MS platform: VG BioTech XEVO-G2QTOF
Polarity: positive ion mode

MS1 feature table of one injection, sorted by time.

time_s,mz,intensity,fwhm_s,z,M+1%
316,305.246,4.7e2,8,-,-
316,177.053,3.7e2,11,-,-
316,691.241,3.0e2,7,-,-
316,1119.324,2.9e2,11,-,-
316,1039.376,2.5e2,12,-,-
316,199.147,1.8e2,25,-,-
316,161.132,1.4e2,22,-,-
317,1120.351,4.3e2,7,-,-
317,692.227,3.9e2,21,-,-
317,109.101,2.5e2,37,-,-
318,583.225,4.2e2,10,-,-
318,439.250,3.2e2,8,-,-
318,371.204,3.2e2,12,-,-
318,557.236,2.4e2,15,-,-
318,155.106,1.6e2,23,-,-
318,127.040,1.5e2,42,-,-
318,181.083,1.4e2,10,-,-
318,195.140,1.2e2,21,-,-
319,534.275,2.6e2,11,-,-
319,613.185,2.2e2,16,-,-
319,137.097,1.9e2,20,-,-
319,145.103,1.7e2,23,-,-
321,247.168,4.8e2,11,-,-
321,153.093,2.0e2,9,-,-
321,549.215,2.0e2,9,-,-
321,227.175,1.2e2,11,-,-
324,495.199,5.0e2,9,-,-
324,1154.375,4.9e2,11,-,-
324,175.149,4.6e2,25,-,-
324,287.239,4.3e2,15,-,-
324,569.220,3.8e2,16,-,-
324,219.175,3.6e2,18,-,-
324,303.234,3.5e2,14,-,-
324,497.231,3.3e2,13,-,-
324,203.178,1.8e2,20,-,-
324,309.278,1.8e2,22,-,-
324,193.121,1.3e2,15,-,-
324,213.164,1.3e2,12,-,-
325,135.115,3.0e2,17,-,-
325,219.181,3.0e2,14,-,-
325,177.163,2.4e2,21,-,-
325,449.234,2.2e2,10,-,-
325,149.132,2.0e2,10,-,-
327,586.225,4.7e2,12,-,-
327,209.151,3.6e2,9,-,-
327,668.193,3.2e2,9,-,-
327,1290.334,3.1e2,9,-,-
327,481.181,3.0e2,9,-,-
327,1072.415,2.7e2,9,-,-
327,321.241,2.4e2,14,-,-
327,217.158,1.7e2,6,-,-
327,1036.373,1.7e2,10,-,-
327,189.161,1.5e2,23,-,-
327,151.112,1.2e2,20,-,-
328,231.051,2.3e2,15,-,-
328,153.127,2.2e2,32,-,-
328,314.134,2.0e2,20,-,-
328,163.110,1.8e2,9,-,-
331,191.143,2.9e2,14,-,-
332,648.279,3.1e2,6,-,-
332,173.130,2.5e2,14,-,-
332,535.286,1.6e2,11,-,-
332,237.184,1.5e2,10,-,-
333,763.127,2.8e2,9,-,-
333,614.283,2.2e2,7,-,-
333,233.190,2.0e2,15,-,-
334,467.242,1.7e2,17,-,-
334,153.123,1.5e2,12,-,-
335,133.101,2.0e2,18,-,-
335,277.217,1.9e2,17,-,-
335,559.239,1.9e2,5,-,-
335,361.089,1.7e2,6,-,-
335,309.206,1.4e2,13,-,-
336,1295.502,4.1e2,5,-,-
336,449.107,2.9e2,19,-,-
336,661.395,2.4e2,12,-,-
336,643.277,2.0e2,5,-,-
338,207.137,1.5e2,5,-,-
338,621.302,3.0e2,6,-,-
338,644.249,2.2e2,7,-,-
338,169.977,1.7e2,9,-,-
338,579.200,1.7e2,12,-,-
338,130.964,1.6e2,10,-,-
338,110.017,1.4e2,9,-,-
338,648.264,1.3e2,7,-,-
338,869.336,1.1e2,9,-,-
339,1290.162,4.2e2,4,-,-
339,158.963,3.2e2,11,-,-
339,541.227,2.6e2,5,-,-
339,644.260,2.5e2,9,-,-
339,395.326,1.5e2,6,-,-
339,158.961,4.8e2,7,-,-
339,251.143,1.5e2,5,-,-
339,567.218,1.4e2,7,-,-
339,112.016,1.4e2,12,-,-
340,343.280,4.8e2,4,-,-
340,111.020,4.2e2,10,-,-
340,307.264,3.1e2,15,-,-
340,967.616,1.4e2,3,-,-
342,465.191,3.1e2,15,-,-
342,541.196,2.3e2,4,-,-
342,207.067,1.8e2,6,-,-
342,649.278,1.6e2,4,-,-
342,157.121,1.4e2,24,-,-
343,657.186,3.1e2,8,-,-
343,153.128,2.3e2,11,-,-
343,295.592,1.7e2,4,-,-
343,639.197,4.1e2,8,-,-
343,640.186,3.1e2,10,-,-
343,545.199,2.0e2,12,-,-
343,541.235,1.3e2,13,-,-
346,541.219,5.5e2,12,-,-
346,323.255,4.1e2,7,-,-
346,449.233,3.5e2,7,-,-
346,621.194,2.6e2,8,-,-
346,523.205,1.5e2,12,-,-
346,313.253,1.5e2,14,-,-
346,183.135,1.4e2,8,-,-
346,191.142,1.2e2,15,-,-
348,591.153,3.0e2,14,1,29
348,301.219,2.6e2,11,-,-
348,429.300,1.9e2,7,-,-
348,542.233,1.6e2,10,-,-
348,209.157,1.5e2,11,-,-
348,207.135,1.2e2,9,-,-
348,676.213,1.1e2,14,-,-
349,493.185,4.8e2,9,-,-
349,497.218,4.4e2,9,-,-
349,1122.349,3.5e2,8,-,-
349,747.130,3.2e2,14,-,-
349,570.242,2.5e2,8,-,-
349,169.122,1.8e2,11,-,-
349,1138.264,1.6e2,8,-,-
349,303.234,1.2e2,12,-,-
351,163.040,3.0e2,13,-,-
351,650.286,2.1e2,12,-,-
351,591.140,1.5e2,12,-,-
351,401.340,1.2e2,10,-,-
354,538.207,2.8e2,11,-,-
354,625.375,1.9e2,12,-,-
354,249.179,1.3e2,11,-,-
354,652.209,1.3e2,7,-,-
355,643.392,4.8e2,11,-,-
355,692.208,4.4e2,15,-,-
355,909.448,2.9e2,13,-,-
355,528.210,2.8e2,12,-,-
355,645.400,2.7e2,6,-,-
355,530.197,2.3e2,3,-,-
355,223.169,1.1e2,11,-,-
356,301.215,2.7e2,9,-,-
356,551.292,2.5e2,3,-,-
356,111.017,2.4e2,10,-,-
356,481.219,2.2e2,17,-,-
356,158.963,2.1e2,4,-,-
357,277.219,2.4e2,9,-,-
358,564.187,4.3e2,7,-,-
358,636.320,1.8e2,5,-,-
358,112.015,1.6e2,8,-,-
358,644.254,2.7e2,8,-,-
358,621.181,1.2e2,13,-,-
359,649.217,1.2e2,12,-,-
361,550.207,2.4e2,5,-,-
361,169.978,2.1e2,13,-,-
361,526.204,1.8e2,6,-,-
361,127.040,1.6e2,8,-,-
361,323.257,1.4e2,7,-,-
362,380.337,3.5e2,4,-,-
362,524.220,3.5e2,3,-,-
362,911.464,2.5e2,6,-,-
362,449.121,2.0e2,4,-,-
362,305.249,1.4e2,6,-,-
362,541.220,1.3e2,5,-,-
362,201.160,1.2e2,7,-,-
363,523.225,5.4e2,3,-,-
363,479.105,1.6e2,4,-,-
363,290.087,1.6e2,5,-,-
363,663.283,1.4e2,3,-,-
363,171.139,1.3e2,4,-,-
363,558.257,1.2e2,4,-,-
363,231.050,3.5e2,7,-,-
364,513.219,2.3e2,9,-,-
364,985.289,1.2e2,4,-,-
364,525.227,2.9e2,6,-,-
364,606.235,2.6e2,5,-,-
364,1131.381,2.2e2,3,-,-
364,111.522,1.6e2,10,-,-
364,157.122,1.3e2,4,-,-
365,527.186,4.8e2,4,-,-
365,527.207,2.8e2,6,-,-
365,1082.606,2.5e2,3,-,-
365,673.236,2.4e2,2,-,-
365,423.295,2.0e2,5,-,-
365,673.257,2.0e2,7,-,-
365,207.066,1.8e2,4,-,-
365,640.243,1.3e2,8,-,-
365,629.252,5.3e2,4,-,-
365,465.225,2.9e2,2,-,-
365,604.360,2.2e2,2,-,-
365,547.188,1.6e2,5,-,-
365,603.360,1.5e2,4,-,-
